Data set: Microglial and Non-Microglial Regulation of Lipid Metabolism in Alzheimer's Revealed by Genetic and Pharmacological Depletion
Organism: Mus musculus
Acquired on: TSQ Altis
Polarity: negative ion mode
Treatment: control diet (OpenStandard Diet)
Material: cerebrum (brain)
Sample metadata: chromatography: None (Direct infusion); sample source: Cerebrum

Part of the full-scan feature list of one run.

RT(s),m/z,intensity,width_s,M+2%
6,693.3,1.5e5,5,-
6,580.7,1.3e5,14,-
6,909.5,9.2e4,7,-
6,669.1,9.2e4,4,-
6,579.7,9.2e4,5,-
6,722.0,8.8e4,9,-
6,563.0,7.9e4,5,-
6,571.3,7.6e4,6,-
6,531.7,7.4e4,19,-
6,991.6,7.1e4,11,-
7,592.3,1.6e5,5,-
7,524.7,1.5e5,6,-
7,720.7,1.4e5,7,-
7,677.1,1.1e5,3,-
7,797.0,1.0e5,4,-
7,696.0,9.3e4,5,-
7,979.0,8.1e4,2,-
7,897.5,7.9e4,12,-
7,661.4,6.4e4,4,-
7,569.5,6.1e4,6,-
7,963.5,5.5e4,14,-
7,985.1,5.3e4,5,-
7,608.0,5.0e4,8,-
7,557.9,1.0e5,5,-
7,651.9,9.4e4,5,-
7,597.8,7.6e4,5,-
7,969.1,6.9e4,8,-
7,937.6,5.6e4,4,-
7,519.9,5.1e4,5,-
8,664.7,9.6e4,4,-
8,713.2,9.6e4,6,-
8,995.9,9.1e4,6,-
8,716.4,8.5e4,6,-
8,915.3,8.4e4,6,-
8,732.0,7.6e4,7,-
8,639.0,7.4e4,4,-
8,991.1,7.2e4,8,-
8,642.7,1.3e5,4,-
8,613.6,1.3e5,5,-
8,880.2,1.0e5,8,-
8,927.7,9.8e4,7,-
8,725.8,9.5e4,5,-
8,952.9,9.5e4,7,-
8,981.8,9.2e4,5,-
8,987.5,8.5e4,5,-
8,898.5,7.8e4,8,-
8,901.8,6.9e4,11,-
8,880.9,6.3e4,6,-
8,782.0,6.2e4,4,-
9,954.7,1.2e5,9,-
9,622.6,1.2e5,20,-
9,720.2,1.1e5,8,-
9,618.1,1.0e5,5,-
9,690.7,1.0e5,6,-
9,924.4,1.0e5,3,-
9,973.0,9.6e4,5,-
9,875.1,9.1e4,7,-
9,514.7,9.1e4,10,-
9,978.1,8.6e4,6,-
9,680.3,8.2e4,3,-
9,894.1,7.1e4,9,-
9,753.3,5.6e4,5,-
9,743.9,1.2e5,3,-
9,681.1,1.1e5,7,-
9,939.6,9.5e4,10,-
9,733.9,9.2e4,9,-
9,616.8,8.8e4,6,-
9,925.8,8.6e4,9,-
10,591.5,1.5e5,14,-
10,676.5,1.1e5,4,-
10,723.1,1.1e5,7,-
10,941.6,1.0e5,8,-
10,639.4,1.0e5,6,-
10,980.1,9.3e4,6,-
10,868.1,9.2e4,9,-
10,986.6,8.0e4,8,-
10,977.7,7.2e4,18,-
10,943.8,7.1e4,11,-
10,645.9,6.5e4,3,-
10,999.4,6.1e4,8,-
10,760.9,1.1e5,5,-
10,518.8,9.9e4,4,-
10,712.2,9.3e4,9,-
10,662.0,8.4e4,10,-
10,973.5,8.2e4,4,-
10,514.5,8.0e4,6,-
10,616.3,7.2e4,7,-
10,711.1,7.2e4,4,-
10,843.3,6.8e4,4,-
10,523.8,6.2e4,9,-
10,544.1,5.1e4,6,-
10,531.5,4.3e4,5,-
11,697.9,1.1e5,15,-
11,996.9,8.8e4,7,-
11,705.9,8.6e4,11,-
11,781.2,8.5e4,9,-
11,936.4,8.1e4,7,-
11,615.1,7.7e4,2,-
11,895.9,7.5e4,10,-
11,967.9,6.7e4,4,-
11,827.8,6.6e4,3,-
11,971.8,6.3e4,7,-
11,888.3,1.5e5,4,-
11,649.7,1.1e5,8,-
11,923.1,1.0e5,13,-
11,627.6,9.6e4,17,-
11,871.6,9.3e4,8,-
11,561.6,9.2e4,11,-
11,854.9,9.2e4,4,-
11,958.6,9.1e4,12,-
11,672.1,8.9e4,9,-
11,978.5,8.9e4,16,-
11,631.1,8.1e4,3,-
11,948.4,8.1e4,5,-
11,964.0,7.8e4,4,-
11,934.0,7.7e4,2,-
11,634.1,6.8e4,6,-
11,758.3,6.7e4,4,-
12,855.4,1.1e5,10,-
12,595.6,1.1e5,11,-
12,556.2,1.1e5,6,-
12,646.5,9.8e4,4,-
12,970.0,8.8e4,17,-
12,914.8,8.6e4,6,-
12,914.0,8.6e4,7,-
12,964.5,8.1e4,5,-
12,938.1,7.7e4,11,-
12,569.3,7.6e4,3,-
12,910.9,7.3e4,4,-
12,987.0,7.2e4,3,-
12,960.2,6.8e4,8,-
12,986.1,6.6e4,4,-
12,565.9,5.4e4,3,-
12,713.8,1.4e5,6,-
12,635.5,1.3e5,4,-
12,534.7,1.0e5,10,-
12,507.6,9.9e4,17,-
12,817.9,9.7e4,6,-
12,930.2,9.7e4,4,-
12,661.0,8.7e4,5,-
12,698.5,7.8e4,6,-
12,509.6,7.5e4,9,-
12,933.5,7.2e4,2,-
12,642.4,7.0e4,5,-
13,995.4,1.2e5,7,-
13,573.7,1.1e5,7,-
13,819.4,1.1e5,3,-
13,735.7,1.1e5,15,-
13,692.7,1.0e5,14,-
13,650.6,1.0e5,11,-
13,934.7,9.3e4,11,-
13,921.1,8.5e4,11,-
13,558.3,8.5e4,5,-
13,979.5,7.6e4,8,-
13,706.8,1.5e5,5,-
13,566.6,1.3e5,12,-
13,879.6,1.2e5,6,-
13,712.6,1.2e5,10,-
13,705.5,1.2e5,7,-
13,829.8,1.1e5,12,-
13,733.0,1.1e5,10,-
13,799.5,1.1e5,12,-
13,913.1,1.1e5,6,-
13,663.3,1.0e5,3,-
13,551.8,9.0e4,12,-
13,664.4,7.8e4,9,-
13,881.1,7.5e4,7,-
13,959.5,7.4e4,8,-
14,650.9,1.4e5,5,-
14,938.6,1.3e5,6,-
14,923.7,1.3e5,6,-
14,754.9,1.2e5,3,-
14,530.6,1.1e5,12,-
14,528.5,1.1e5,6,-
14,831.4,1.1e5,4,-
14,901.3,1.1e5,9,-
14,984.7,9.9e4,10,-
14,632.4,8.7e4,3,-
14,699.4,8.5e4,6,-
14,640.6,8.5e4,13,-
14,952.0,8.2e4,4,-
14,799.0,7.1e4,5,-
14,955.6,6.8e4,7,-
14,570.3,6.7e4,7,-
14,926.1,5.8e4,6,-
14,717.3,5.7e4,6,-
14,608.6,1.6e5,11,-
14,610.6,1.5e5,12,-
14,562.6,1.4e5,14,-
14,643.5,1.2e5,8,-
14,623.1,1.2e5,6,-
14,894.9,1.2e5,8,-
14,718.3,1.2e5,4,-
14,967.4,1.1e5,5,-
14,579.5,1.1e5,15,-
14,874.4,1.1e5,10,-
14,560.7,1.0e5,10,-
14,567.6,9.5e4,8,-
14,577.6,9.5e4,9,-
14,510.5,8.5e4,5,-
14,928.7,8.3e4,4,-
14,501.4,8.2e4,4,-
14,544.9,7.9e4,6,-
14,949.9,7.6e4,10,-
14,613.8,7.3e4,6,-
15,942.0,1.3e5,7,-
15,574.6,1.3e5,6,-
15,830.4,1.2e5,7,-
15,871.1,1.1e5,5,-
15,960.8,1.0e5,9,-
15,646.8,9.5e4,6,-
15,870.2,9.3e4,3,-
15,956.3,9.2e4,7,-
15,614.6,8.8e4,9,-
15,585.7,8.8e4,11,-
15,875.7,8.5e4,13,-
15,754.2,8.4e4,5,-
15,944.6,8.3e4,17,-
15,639.7,8.2e4,13,-
15,893.4,8.2e4,10,-
15,673.8,8.0e4,8,-
15,947.8,7.9e4,17,-
15,547.7,7.8e4,14,-
15,692.1,7.6e4,4,-
15,965.4,7.4e4,15,-
15,542.3,7.3e4,11,-
15,668.3,6.8e4,6,-
15,534.1,6.8e4,5,-
15,999.4,6.0e4,3,-
15,819.7,1.4e5,3,-
15,548.7,1.3e5,8,-
15,620.6,1.2e5,7,-
15,681.5,1.1e5,9,-
15,719.1,1.0e5,3,-
15,553.7,1.0e5,8,-
15,647.6,1.0e5,12,-
15,957.6,9.9e4,5,-
15,557.7,9.8e4,7,-
15,669.7,9.2e4,13,-
15,972.3,8.9e4,5,-
15,929.8,8.9e4,6,-
15,682.9,8.9e4,7,-
15,666.6,8.9e4,9,-
15,641.5,8.3e4,9,-
15,529.6,7.8e4,6,-
15,636.4,7.6e4,7,-
15,513.0,7.4e4,6,-
15,990.1,7.3e4,10,-
15,993.7,7.2e4,8,-
15,927.9,7.2e4,3,-
15,968.2,5.3e4,4,-
16,742.2,1.2e5,5,-
16,735.2,1.2e5,4,-
16,604.7,1.1e5,10,-
16,563.6,1.1e5,11,-
16,872.4,1.1e5,5,-
16,937.3,1.1e5,7,-
16,695.8,1.1e5,7,-
16,873.7,1.0e5,11,-
16,691.2,1.0e5,5,-
16,955.1,9.2e4,5,-
16,815.7,8.9e4,4,-
16,645.9,8.4e4,3,-
16,997.7,8.2e4,6,-
16,555.6,8.1e4,15,-
16,539.8,7.7e4,11,-
16,969.5,7.5e4,8,-
16,644.4,7.3e4,12,-
16,824.1,1.8e5,2,-
16,802.5,1.4e5,9,-
16,984.5,1.2e5,6,-
16,656.6,1.1e5,12,-
16,575.7,1.1e5,6,-
16,729.3,1.1e5,6,-
16,655.4,1.0e5,8,-
16,593.6,9.7e4,16,-
16,827.4,9.2e4,4,-
16,933.1,9.1e4,7,-
16,527.7,9.0e4,4,-
16,671.1,8.9e4,8,-
16,911.5,8.5e4,15,-
16,648.8,8.3e4,6,-
16,959.0,8.2e4,6,-
16,553.1,8.2e4,7,-
16,991.3,7.8e4,4,-
16,941.2,6.9e4,5,-
16,666.2,6.9e4,4,-
16,618.4,6.7e4,6,-
16,530.1,4.8e4,10,-
16,958.2,4.5e4,4,-
17,707.9,1.6e5,3,-
17,590.6,1.5e5,11,-
17,925.5,1.2e5,4,-
17,912.4,1.1e5,4,-
17,884.1,1.1e5,7,-
17,684.2,1.0e5,6,-
17,559.7,1.0e5,4,-
17,882.1,1.0e5,4,-
17,935.6,9.8e4,7,-
17,808.9,9.8e4,3,-
17,920.4,9.8e4,6,-
17,652.9,9.4e4,9,-
17,599.6,8.8e4,12,-
17,585.2,8.3e4,5,-
17,636.9,8.3e4,7,-
17,875.6,7.7e4,4,-
17,924.2,7.2e4,8,-
17,983.9,7.2e4,6,-
17,988.1,6.9e4,10,-
17,545.4,6.7e4,6,-
17,518.1,5.5e4,5,-
17,506.0,5.0e4,9,-
17,731.1,1.4e5,4,-
17,904.3,1.3e5,8,-
17,830.7,1.2e5,12,-
17,897.8,1.2e5,7,-
17,670.5,1.1e5,15,-
17,572.8,1.1e5,16,-
17,587.5,1.1e5,6,-
17,500.9,1.0e5,6,-
17,551.4,9.7e4,5,-
17,638.9,9.3e4,4,-
17,632.6,8.6e4,5,-
17,583.0,8.5e4,3,-
17,943.6,8.2e4,4,-
17,872.8,7.9e4,5,-
17,543.6,7.8e4,3,-
17,989.7,7.2e4,3,-
18,761.1,1.4e5,4,-
18,787.5,1.3e5,11,-
18,918.6,1.3e5,7,-
18,893.7,1.2e5,5,-
18,813.2,1.2e5,5,-
18,741.7,1.1e5,9,-
18,606.9,1.1e5,4,-
18,819.3,1.1e5,4,-
18,915.2,1.0e5,5,-
18,963.0,1.0e5,3,-
18,974.9,9.9e4,8,-
18,868.8,9.9e4,5,-
18,581.6,9.1e4,6,-
18,756.0,8.9e4,3,-
18,973.8,8.5e4,15,-
18,643.8,8.3e4,4,-
18,996.6,8.1e4,5,-
18,515.1,7.4e4,6,-
18,651.4,6.4e4,8,-
18,517.0,4.6e4,7,-
18,758.1,1.4e5,6,-
18,589.6,1.1e5,10,-
18,910.8,1.1e5,5,-
18,566.9,1.0e5,5,-
18,616.6,9.1e4,8,-
18,948.7,8.6e4,6,-
18,536.3,8.1e4,6,-
18,529.3,6.1e4,3,-
19,730.4,1.2e5,7,-
19,682.4,9.8e4,2,-
19,658.9,9.3e4,4,-
19,867.1,8.8e4,3,-
19,676.9,8.6e4,11,-
19,882.9,7.8e4,4,-
19,629.0,7.3e4,5,-
19,671.9,7.1e4,6,-
19,541.1,6.9e4,3,-
19,827.9,8.3e4,7,-
19,613.1,7.9e4,11,-
19,664.0,6.8e4,7,-
19,596.1,6.5e4,4,-
19,939.0,6.4e4,6,-
19,670.1,5.4e4,2,-
20,743.4,1.2e5,4,-
20,966.7,9.3e4,14,-
20,664.8,9.2e4,16,-
20,936.8,8.6e4,18,-
20,998.0,6.1e4,4,-
20,934.0,5.6e4,5,-
20,635.9,5.6e4,5,-
20,575.3,4.9e4,3,-
20,999.6,3.0e4,4,-
20,800.0,1.1e5,12,-
20,880.6,1.0e5,16,-
20,706.5,1.0e5,6,-
20,676.3,7.7e4,7,-
20,631.0,7.6e4,4,-
20,620.8,7.2e4,5,-
20,595.0,5.8e4,4,-
20,976.2,5.6e4,5,-
20,586.1,4.9e4,4,-
20,947.6,4.4e4,5,-
21,695.5,1.3e5,6,-
21,957.2,1.0e5,6,-
21,662.2,5.9e4,4,-
21,869.9,5.8e4,7,-
21,785.2,1.3e5,8,-
21,757.1,9.8e4,3,-
21,705.0,9.8e4,5,-
21,907.3,9.1e4,7,-
21,615.3,7.7e4,9,-
21,539.3,7.4e4,5,-
